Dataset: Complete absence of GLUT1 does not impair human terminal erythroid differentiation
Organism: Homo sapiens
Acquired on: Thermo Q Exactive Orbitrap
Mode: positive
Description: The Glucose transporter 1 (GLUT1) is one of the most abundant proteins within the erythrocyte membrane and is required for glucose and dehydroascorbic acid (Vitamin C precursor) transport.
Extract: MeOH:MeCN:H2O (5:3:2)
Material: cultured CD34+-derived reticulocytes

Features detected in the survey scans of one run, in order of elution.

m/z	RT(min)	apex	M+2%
138.9952	2.95	1.5e4	-
608.3912	2.95	1.2e4	-
136.0869	2.95	1.1e4	-
803.5607	2.95	7.1e3	-
566.3445	2.95	6.8e3	-
107.9672	2.95	5.4e3	-
267.1564	2.96	7.4e3	-
137.0248	2.96	6.2e3	-
193.1310	2.96	5.4e3	-
808.5813	2.96	1.4e5	-
768.5863	2.96	4.7e4	-
818.6007	2.96	4.0e4	-
834.5969	2.96	3.1e4	-
802.5340	2.96	2.4e4	-
542.3209	2.96	2.3e4	-
776.5176	2.96	2.0e4	-
820.6179	2.96	1.6e4	-
796.5806	2.96	1.4e4	-
686.7821	2.96	1.2e4	-
844.6163	2.96	1.2e4	-
702.2122	2.96	1.1e4	-
823.6374	2.96	9.4e3	-
835.6628	2.96	6.8e3	-
685.4346	2.97	2.7e5	11
663.4527	2.97	1.4e5	12
804.5497	2.97	1.2e5	-
680.4792	2.97	9.6e4	11
724.5260	2.97	8.6e4	-
756.5504	2.97	7.7e4	-
810.5961	2.97	7.2e4	-
828.5499	2.97	6.0e4	-
711.5410	2.97	3.5e4	-
794.6019	2.97	3.4e4	-
770.6014	2.97	3.2e4	-
812.5434	2.97	3.2e4	-
838.5567	2.97	2.8e4	-
840.5705	2.97	2.6e4	-
393.2192	2.97	2.4e4	-
822.5612	2.97	2.3e4	-
796.5439	2.97	1.9e4	-
